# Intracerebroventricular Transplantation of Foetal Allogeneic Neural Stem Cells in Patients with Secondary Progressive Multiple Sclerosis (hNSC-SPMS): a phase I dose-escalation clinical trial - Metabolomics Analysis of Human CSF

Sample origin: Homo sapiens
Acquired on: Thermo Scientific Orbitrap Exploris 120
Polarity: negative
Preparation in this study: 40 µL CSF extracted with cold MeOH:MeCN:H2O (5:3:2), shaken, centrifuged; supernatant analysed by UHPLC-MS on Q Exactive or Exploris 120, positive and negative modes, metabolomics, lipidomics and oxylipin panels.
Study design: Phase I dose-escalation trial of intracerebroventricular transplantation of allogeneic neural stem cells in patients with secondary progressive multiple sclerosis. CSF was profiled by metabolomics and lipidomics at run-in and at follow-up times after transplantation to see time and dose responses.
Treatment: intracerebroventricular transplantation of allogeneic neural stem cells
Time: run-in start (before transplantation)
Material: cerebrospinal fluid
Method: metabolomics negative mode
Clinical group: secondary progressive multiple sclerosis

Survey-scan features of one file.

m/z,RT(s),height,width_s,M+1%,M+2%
385.008,43,2.1e6,4,-,-
368.977,43,4.2e6,6,8,-
286.974,43,3.1e6,6,-,-
75.009,43,1.5e6,5,-,-
345.016,44,1.3e7,8,9,-
263.013,44,9.5e6,7,-,-
427.019,44,7.2e6,8,-,-
328.984,44,6.4e6,8,-,-
450.980,44,4.0e6,8,-,-
532.983,44,3.9e6,8,14,3
614.986,44,2.2e6,8,-,-
113.022,44,5.2e6,6,-,-
396.972,44,1.5e6,9,14,-
704.919,44,1.6e6,6,27,-
516.952,45,2.3e6,8,15,-
99.006,45,1.7e7,8,2,-
181.009,45,1.4e7,8,-,-
246.981,45,9.7e6,9,-,-
434.949,45,1.6e6,9,14,-
638.947,45,1.6e6,7,-,-
598.955,47,2.9e6,7,19,-
492.991,47,5.3e6,8,14,-
141.017,47,9.8e7,9,5,1
680.958,47,2.5e6,7,-,-
574.994,47,4.4e6,9,14,-
509.022,47,3.2e6,8,-,-
656.997,48,2.0e6,8,16,-
204.971,50,3.7e6,4,4,1
270.942,51,1.6e6,3,5,-
180.067,54,1.7e6,1,9,-
130.087,54,3.0e6,2,7,-
201.026,81,6.9e6,35,-,-
187.010,105,1.6e6,33,5,2
217.003,106,1.8e6,15,-,-
203.083,106,5.1e6,1,12,-
234.976,106,1.9e6,50,-,-
179.057,107,8.0e6,1,8,-
235.974,108,2.4e6,51,-,-
167.020,108,2.5e6,1,3,6
171.103,109,1.6e6,2,10,-
